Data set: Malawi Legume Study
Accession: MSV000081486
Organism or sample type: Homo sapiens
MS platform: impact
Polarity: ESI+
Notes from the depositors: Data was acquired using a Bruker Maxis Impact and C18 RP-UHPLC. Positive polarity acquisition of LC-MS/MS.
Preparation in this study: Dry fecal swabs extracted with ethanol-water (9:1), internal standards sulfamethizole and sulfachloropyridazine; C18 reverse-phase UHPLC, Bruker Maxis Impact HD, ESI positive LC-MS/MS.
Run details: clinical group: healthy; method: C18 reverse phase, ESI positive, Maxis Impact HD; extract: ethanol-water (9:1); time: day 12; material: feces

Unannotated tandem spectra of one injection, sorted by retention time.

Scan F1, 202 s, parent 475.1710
[[99.981 110], [99.993 132], [117.999 87], [136.997 74], [158.932 81], [168.070 87], [172.116 84], [186.016 103], [201.003 71], [208.016 100], [211.121 100], [215.943 132], [222.128 90], [227.113 71], [239.122 142], [244.024 84], [255.114 81], [271.148 174], [277.034 71], [299.099 119], [299.141 1000], [300.137 158], [300.978 77], [301.150 71], [325.111 106], [352.081 116], [352.888 103], [366.018 71], [374.845 77], [384.918 116], [401.956 84], [416.696 90], [419.505 97], [440.178 74], [472.030 77], [475.165 555]]

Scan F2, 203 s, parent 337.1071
[[83.067 39], [92.997 53], [108.093 26], [126.053 34], [146.056 50], [158.931 29], [177.948 55], [178.064 27], [182.114 34], [185.044 39], [186.978 47], [202.999 55], [214.922 40], [226.964 32], [228.062 31], [235.079 34], [256.938 53], [293.017 31], [294.089 26], [295.195 27], [296.036 29], [313.203 32], [319.201 56], [331.216 109], [332.217 27], [337.106 1000]]

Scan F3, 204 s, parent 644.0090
[[122.979 25], [145.053 25], [157.032 40], [185.000 39], [201.032 45], [246.921 32], [248.920 46], [260.056 28], [333.901 37], [334.887 51], [340.001 37], [383.208 39], [384.872 29], [414.006 37], [426.208 31], [441.527 29], [464.041 29], [472.577 30], [513.464 26], [523.476 32], [528.036 31], [528.445 32], [537.837 30], [542.499 29], [551.916 28], [557.425 36], [557.854 39], [558.396 28], [581.838 31], [602.017 35], [603.022 38], [626.645 40], [641.003 123], [641.463 37], [641.630 52], [644.012 1000]]

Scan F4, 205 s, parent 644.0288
[[166.966 500], [214.916 422], [237.085 328], [260.867 328], [271.013 359], [283.007 625], [288.061 719], [290.930 422], [300.889 312], [311.354 688], [329.003 359], [344.143 438], [377.188 359], [394.870 359], [411.105 312], [412.700 422], [429.678 344], [434.083 500], [459.888 406], [460.158 344], [482.880 375], [498.599 703], [502.236 703], [516.898 391], [518.926 469], [538.219 328], [558.952 344], [561.933 344], [570.476 359], [586.367 422], [602.013 1000], [607.134 469], [609.468 391], [640.995 844], [641.502 328], [642.294 359]]

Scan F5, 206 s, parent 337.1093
[[123.120 61], [126.987 69], [159.000 45], [181.124 67], [182.055 109], [192.914 67], [201.002 43], [215.003 85], [215.028 56], [215.095 104], [222.871 45], [225.088 48], [233.002 67], [266.071 69], [279.167 48], [282.114 48], [283.058 69], [292.839 69], [294.030 56], [310.956 43], [313.195 64], [315.003 69], [317.669 53], [337.107 1000]]

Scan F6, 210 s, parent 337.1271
[[99.988 253], [155.043 307], [162.829 360], [179.044 440], [189.009 373], [239.085 253], [248.049 280], [265.041 360], [272.144 240], [280.135 280], [281.131 307], [304.063 360], [306.933 386], [310.904 267], [313.106 440], [331.216 1000], [333.225 227]]

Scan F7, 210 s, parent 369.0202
[[138.994 460], [161.024 381], [167.941 413], [175.148 381], [184.075 444], [243.088 365], [245.937 651], [247.927 635], [254.930 397], [270.989 381], [271.933 397], [274.930 397], [288.757 460], [289.991 413], [290.882 460], [296.975 492], [298.951 397], [311.129 476], [313.946 1000], [320.989 397], [323.932 540], [328.176 667], [328.666 460], [330.840 460], [331.966 556], [338.961 444], [339.223 556], [341.244 444], [345.214 492], [346.430 397], [351.174 508], [355.997 635], [357.227 968], [360.012 667], [362.238 365], [369.020 746]]

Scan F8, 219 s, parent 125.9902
[[84.063 67], [84.965 1000], [102.974 202], [116.006 41], [120.986 130]]

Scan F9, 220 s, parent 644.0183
[[135.118 66], [152.899 54], [179.009 84], [211.910 69], [221.955 84], [231.078 66], [234.175 81], [303.091 66], [310.966 72], [331.222 60], [336.910 60], [358.191 60], [366.944 66], [375.157 54], [389.935 78], [411.285 69], [437.985 60], [444.543 69], [447.195 75], [487.155 57], [488.508 63], [510.743 72], [528.462 87], [528.970 75], [529.514 66], [543.659 63], [545.290 81], [558.064 72], [591.529 78], [600.973 102], [602.018 105], [621.198 93], [628.263 102], [633.857 57], [641.004 241], [644.019 1000]]

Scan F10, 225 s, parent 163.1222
[[75.030 361], [80.949 287], [95.013 229], [100.996 139], [128.991 213], [131.058 246], [137.061 1000], [138.057 197], [139.987 312], [140.999 197], [151.075 459], [158.998 148], [159.968 205]]

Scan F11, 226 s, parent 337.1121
[[84.968 651], [153.064 651], [159.010 581], [177.011 419], [180.889 791], [197.013 535], [214.932 512], [219.029 419], [221.024 1000], [227.136 465], [230.979 465], [247.120 419], [250.946 465], [253.197 512], [259.921 558], [263.116 651], [277.051 372], [288.994 628], [292.016 535], [313.142 698], [315.073 465], [319.228 744], [331.210 558]]

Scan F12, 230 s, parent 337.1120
[[161.138 561], [163.004 732], [179.013 561], [199.116 537], [233.870 537], [235.938 488], [274.938 488], [286.086 659], [288.094 975], [290.145 585], [295.176 561], [307.073 488], [307.103 878], [307.175 1000], [313.988 829], [316.165 781], [319.114 610], [325.092 829], [328.958 415], [330.914 463], [331.220 415]]

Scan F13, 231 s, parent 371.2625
[[93.079 292], [157.023 205], [159.081 242], [167.962 217], [186.005 168], [205.042 193], [206.974 168], [229.919 193], [245.980 168], [247.933 640], [250.937 193], [265.946 186], [288.702 180], [298.003 217], [298.963 205], [307.990 236], [309.001 168], [310.140 199], [316.338 261], [335.244 180], [337.234 286], [338.412 199], [339.240 236], [339.281 224], [339.731 304], [340.013 199], [340.935 211], [347.026 366], [348.417 211], [348.730 180], [349.009 1000], [353.245 727], [369.013 329], [369.326 255]]

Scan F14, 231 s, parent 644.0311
[[86.102 512], [136.015 535], [156.929 535], [198.215 697], [213.069 535], [213.097 744], [222.927 744], [249.014 628], [254.944 535], [269.854 1000], [325.241 512], [338.110 674], [369.817 581], [389.136 558], [397.311 512], [439.515 674], [440.841 512], [451.466 1000], [460.064 512], [462.947 535], [470.003 697], [478.915 697], [486.428 558], [559.020 535], [591.041 697], [593.124 977], [601.986 512], [612.935 791], [618.769 512], [619.111 651], [622.492 605], [633.255 744], [641.014 837], [641.504 744], [642.246 535], [642.359 651]]

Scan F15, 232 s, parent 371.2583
[[117.039 242], [117.999 280], [123.127 242], [159.107 212], [165.013 242], [169.107 318], [170.033 227], [192.961 220], [200.151 235], [211.154 432], [212.923 220], [215.148 212], [253.208 220], [269.939 394], [270.949 220], [297.979 288], [308.000 227], [311.205 250], [319.051 235], [327.324 280], [334.199 235], [335.237 333], [339.002 356], [348.013 295], [348.384 242], [348.708 265], [349.008 402], [350.008 326], [351.963 288], [353.242 674], [356.944 250], [360.009 606], [371.253 1000]]

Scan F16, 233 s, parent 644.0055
[[97.060 281], [218.959 313], [227.176 229], [241.958 323], [264.942 302], [266.931 240], [268.914 396], [296.959 271], [298.904 219], [306.214 240], [314.677 281], [336.841 219], [355.214 219], [357.243 229], [359.925 250], [379.064 240], [404.161 271], [415.325 323], [415.917 250], [430.803 302], [434.332 375], [470.133 271], [475.983 313], [479.859 344], [496.199 260], [510.984 260], [522.230 219], [533.009 302], [552.047 240], [553.935 375], [557.045 271], [560.992 281], [583.694 250], [602.009 323], [614.227 292], [641.002 1000]]

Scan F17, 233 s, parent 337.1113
[[99.965 379], [137.056 364], [152.960 333], [191.021 318], [203.117 318], [205.123 258], [216.035 606], [220.984 394], [234.173 379], [246.839 288], [251.848 303], [273.033 394], [275.137 303], [281.002 515], [285.041 258], [286.108 455], [291.171 349], [296.060 333], [303.216 318], [304.301 394], [310.946 303], [320.101 470], [320.167 379], [328.906 273], [331.208 1000]]

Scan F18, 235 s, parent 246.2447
[[90.935 33], [148.049 47], [162.114 34], [163.008 42], [171.026 38], [195.013 29], [202.146 60], [206.915 34], [209.001 47], [228.240 103], [235.034 53], [238.920 56], [240.122 49], [242.055 53], [246.245 1000]]

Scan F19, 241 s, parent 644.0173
[[167.014 72], [178.879 76], [229.927 72], [233.125 82], [240.184 72], [242.114 76], [242.955 79], [257.209 138], [270.938 79], [279.101 72], [286.953 85], [297.204 79], [347.895 82], [371.968 85], [397.313 97], [423.014 113], [467.288 85], [471.121 72], [472.801 94], [480.213 116], [492.090 79], [499.445 79], [513.061 135], [530.675 141], [531.718 79], [568.511 85], [578.484 88], [586.438 76], [598.559 82], [602.013 97], [613.943 76], [619.953 76], [620.001 76], [631.762 129], [641.157 72], [644.011 1000]]

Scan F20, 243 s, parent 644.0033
[[81.071 60], [140.076 64], [175.143 56], [196.059 45], [205.100 62], [239.010 41], [285.259 41], [318.990 54], [367.142 51], [385.044 45], [393.205 41], [399.107 52], [415.015 49], [440.676 49], [445.171 84], [464.695 45], [483.495 47], [514.789 47], [521.210 60], [538.945 96], [542.218 51], [550.315 105], [569.783 52], [580.128 49], [582.397 56], [593.276 45], [594.435 43], [599.270 47], [602.018 67], [607.051 54], [610.666 73], [623.976 51], [626.718 45], [641.508 114], [641.646 45], [644.008 1000]]

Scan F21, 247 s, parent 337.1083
[[114.926 55], [124.081 65], [136.057 62], [165.071 78], [174.973 55], [180.936 68], [194.041 52], [204.058 78], [249.106 97], [261.078 71], [277.135 55], [282.890 101], [285.059 65], [288.880 62], [294.738 81], [305.075 58], [306.863 68], [320.165 68], [332.894 84], [337.106 1000]]

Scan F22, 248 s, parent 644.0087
[[145.026 97], [179.019 70], [228.089 61], [228.956 61], [232.926 76], [288.841 67], [288.889 79], [289.810 73], [343.192 79], [345.190 79], [356.103 70], [358.886 91], [368.019 88], [376.738 73], [387.424 61], [395.226 97], [407.185 61], [416.062 103], [424.282 82], [462.208 61], [475.114 64], [479.050 79], [486.294 61], [487.008 61], [524.164 79], [536.759 64], [549.501 91], [552.841 61], [559.951 109], [581.994 61], [599.285 67], [620.940 70], [622.050 124], [626.292 64], [641.787 94], [644.013 1000]]

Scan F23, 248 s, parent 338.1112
[[85.034 231], [85.069 197], [132.986 197], [151.036 282], [154.937 171], [163.110 171], [186.795 359], [202.010 145], [214.921 188], [222.914 171], [223.144 256], [256.947 197], [258.911 273], [263.993 256], [269.111 171], [296.150 171], [297.056 231], [303.986 214], [309.063 179], [310.005 265], [327.090 162], [331.182 171], [331.213 427], [338.108 1000]]

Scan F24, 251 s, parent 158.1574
[[74.937 11], [95.088 17], [97.968 12], [102.096 152], [103.096 33], [106.995 18], [115.963 32], [116.005 24], [116.981 16], [117.967 13], [130.936 16], [135.004 11], [141.963 13], [147.053 18], [158.158 1000]]

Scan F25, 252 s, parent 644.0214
[[85.035 324], [197.938 338], [199.152 366], [214.916 296], [293.927 380], [302.079 310], [306.921 451], [327.070 324], [332.093 789], [349.179 380], [370.076 521], [413.046 380], [418.936 296], [432.735 662], [463.684 493], [506.997 296], [512.517 366], [539.033 507], [540.542 479], [540.847 352], [543.135 507], [562.360 324], [565.032 352], [569.026 324], [572.032 394], [576.974 296], [578.039 394], [579.459 352], [585.293 296], [599.501 422], [602.033 648], [603.010 577], [619.058 380], [620.949 352], [627.293 380], [641.011 1000]]

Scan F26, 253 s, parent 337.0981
[[80.952 55], [95.091 67], [99.051 97], [121.104 48], [148.905 58], [155.111 79], [182.935 109], [198.008 48], [227.144 124], [235.097 76], [249.106 58], [263.037 67], [265.097 67], [271.939 76], [273.033 52], [278.172 52], [279.976 70], [289.048 64], [301.197 55], [304.953 70], [311.958 67], [312.960 58], [320.994 48], [324.022 67], [324.081 79], [329.169 61], [331.202 61], [331.227 64], [333.066 48], [335.181 48], [337.103 1000]]

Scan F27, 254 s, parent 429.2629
[[105.078 77], [128.076 103], [158.098 55], [177.129 74], [202.053 58], [216.979 77], [250.941 84], [257.066 68], [294.811 51], [306.877 71], [309.211 64], [314.144 77], [317.136 77], [339.220 58], [343.072 90], [355.221 55], [356.262 64], [358.842 64], [359.209 100], [368.139 93], [380.310 96], [388.020 109], [389.181 58], [399.192 80], [402.144 51], [407.087 103], [408.468 80], [410.727 100], [421.053 84], [424.046 103], [427.174 96], [429.266 1000]]

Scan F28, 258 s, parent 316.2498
[[85.034 271], [105.040 52], [123.121 67], [143.011 55], [149.061 310], [149.083 67], [174.077 103], [204.058 67], [206.934 55], [219.028 85], [247.898 55], [250.937 64], [251.991 73], [257.176 173], [258.176 73], [268.229 97], [274.943 70], [277.139 70], [279.194 70], [282.089 106], [294.970 52], [295.881 67], [304.188 55], [304.236 79], [306.027 70], [311.020 64], [314.229 49], [316.253 1000]]

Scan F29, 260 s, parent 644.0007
[[194.863 93], [248.858 64], [265.105 64], [271.121 55], [282.877 90], [315.184 81], [318.061 81], [372.903 76], [376.952 81], [379.017 58], [393.286 76], [398.145 76], [402.181 58], [425.442 102], [428.965 61], [436.930 81], [469.327 76], [475.238 84], [493.901 55], [495.540 105], [545.699 55], [557.348 55], [562.963 81], [570.265 70], [573.625 64], [574.249 81], [580.113 78], [582.987 67], [584.996 61], [594.980 55], [598.931 55], [599.995 73], [601.064 67], [602.008 61], [641.973 67], [644.009 1000]]

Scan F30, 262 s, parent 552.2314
[[76.045 77], [168.995 72], [217.093 74], [235.076 74], [249.065 87], [262.972 77], [297.069 108], [308.211 72], [370.999 97], [395.017 82], [395.224 190], [397.199 79], [403.651 120], [413.140 77], [413.239 567], [414.244 238], [425.091 74], [427.830 79], [431.253 267], [449.259 136], [472.437 92], [473.325 82], [482.964 72], [493.200 169], [494.200 79], [495.204 95], [497.980 79], [511.203 813], [512.212 344], [529.160 136], [529.215 1000], [530.162 85], [530.222 333], [531.225 182], [547.222 151], [552.224 92]]

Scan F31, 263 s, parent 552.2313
[[136.922 90], [160.128 57], [167.040 65], [175.158 102], [177.130 57], [189.130 65], [201.166 55], [269.100 72], [337.188 68], [350.184 65], [357.280 55], [375.006 61], [395.231 409], [396.234 92], [397.296 72], [399.175 57], [411.218 55], [413.239 540], [414.229 121], [415.472 55], [431.250 280], [432.261 57], [449.254 145], [460.094 68], [485.055 68], [493.191 198], [511.201 327], [512.202 94], [512.389 57], [527.869 63], [529.214 1000], [529.572 63], [530.220 382], [531.210 96], [532.221 76], [534.225 61]]

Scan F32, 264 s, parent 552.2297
[[106.053 41], [117.880 41], [147.124 47], [163.150 60], [188.074 48], [201.164 76], [217.179 69], [237.085 51], [251.091 41], [274.991 52], [283.114 52], [349.079 44], [349.169 41], [365.216 41], [395.228 181], [413.243 294], [414.243 64], [431.249 290], [432.251 71], [443.131 42], [449.248 87], [470.991 55], [493.197 136], [494.195 108], [500.858 45], [501.433 48], [511.002 54], [511.201 322], [512.211 114], [513.220 52], [529.214 1000], [530.215 226], [531.217 106], [547.217 77], [549.324 41]]

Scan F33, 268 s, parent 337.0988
[[101.029 407], [193.084 352], [196.036 296], [201.918 463], [204.026 352], [208.910 370], [234.936 426], [242.134 296], [244.124 370], [258.054 463], [263.966 537], [268.871 426], [279.124 630], [293.063 407], [297.165 481], [304.093 1000], [321.252 389], [335.290 407]]

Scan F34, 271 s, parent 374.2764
[[133.104 68], [145.109 41], [157.105 47], [159.119 77], [171.122 62], [183.118 46], [185.135 79], [199.147 55], [201.165 46], [213.164 134], [227.147 50], [227.186 110], [239.182 116], [245.156 124], [247.170 51], [254.205 107], [255.209 57], [337.247 60], [355.264 1000], [356.270 256], [374.279 102]]

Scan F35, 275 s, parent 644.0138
[[97.083 89], [176.122 76], [215.097 92], [216.035 76], [217.800 66], [229.099 73], [245.092 99], [269.899 69], [274.274 89], [292.998 76], [295.831 66], [327.173 76], [332.860 66], [369.317 86], [369.408 73], [391.056 83], [395.033 73], [395.230 96], [451.995 69], [489.102 73], [495.163 76], [512.832 102], [518.056 106], [527.912 76], [530.345 73], [534.606 79], [555.249 76], [556.125 102], [581.073 73], [592.728 96], [602.226 86], [609.324 89], [622.020 109], [623.007 69], [640.996 145], [644.020 1000]]

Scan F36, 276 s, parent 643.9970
[[133.974 612], [136.013 449], [169.018 469], [174.023 531], [206.114 469], [215.068 449], [260.009 612], [286.996 1000], [302.121 449], [312.948 551], [318.168 612], [321.048 408], [337.099 612], [351.941 449], [354.023 490], [354.162 694], [384.943 449], [399.331 714], [405.043 408], [450.262 429], [462.201 408], [467.492 592], [540.253 429], [546.070 694], [547.115 572], [548.778 408], [562.020 531], [563.118 490], [565.668 408], [588.157 429], [599.016 572], [603.023 449], [604.293 490], [605.583 490], [624.211 531], [641.091 633]]

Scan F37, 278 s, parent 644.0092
[[98.979 87], [173.132 100], [256.004 80], [288.934 90], [299.087 100], [324.892 107], [343.994 73], [389.016 93], [390.083 120], [396.055 100], [403.067 90], [406.701 103], [410.834 73], [447.990 110], [460.211 93], [480.490 73], [527.627 77], [558.929 83], [561.677 70], [573.243 93], [574.262 77], [581.162 70], [583.126 70], [593.124 93], [596.971 107], [599.970 87], [600.136 70], [612.874 73], [617.969 80], [619.048 90], [624.027 77], [635.361 103], [641.004 147], [641.481 77], [642.260 73], [644.015 1000]]

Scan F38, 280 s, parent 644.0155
[[158.984 71], [210.983 71], [229.042 78], [233.020 75], [251.149 92], [266.898 65], [270.984 68], [341.921 88], [347.416 82], [371.050 88], [378.676 65], [383.057 99], [393.977 92], [441.416 88], [459.264 102], [472.313 82], [480.451 88], [487.756 71], [488.733 75], [497.021 78], [507.133 75], [529.016 78], [537.699 78], [548.827 105], [562.681 112], [564.348 68], [577.993 71], [590.961 75], [594.542 88], [595.226 75], [598.356 109], [622.023 180], [627.566 71], [637.087 146], [642.341 92], [644.008 1000]]

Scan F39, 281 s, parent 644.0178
[[186.088 500], [199.941 387], [274.042 516], [276.141 355], [317.064 355], [337.008 581], [356.907 468], [357.286 355], [405.329 387], [426.903 387], [440.757 387], [447.059 451], [479.036 629], [487.216 371], [490.661 403], [493.377 371], [494.156 516], [517.008 355], [521.499 500], [523.570 451], [537.084 355], [545.235 484], [551.142 371], [551.202 436], [556.006 419], [570.161 564], [581.527 613], [595.591 419], [601.307 468], [602.014 436], [605.009 419], [606.960 371], [619.153 451], [640.085 403], [641.010 387], [641.512 1000]]

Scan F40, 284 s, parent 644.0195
[[116.062 800], [163.155 775], [169.193 625], [173.001 625], [211.141 725], [244.920 750], [246.916 600], [270.059 775], [290.136 600], [313.317 675], [339.022 850], [404.053 650], [406.883 650], [431.272 625], [478.074 625], [486.545 600], [491.788 650], [510.858 900], [525.131 850], [526.049 700], [541.059 850], [551.022 900], [557.791 600], [558.896 625], [571.533 725], [573.037 700], [593.579 650], [595.589 725], [598.445 700], [598.987 625], [600.955 625], [603.012 925], [620.014 900], [622.038 1000], [641.525 825], [642.337 775]]
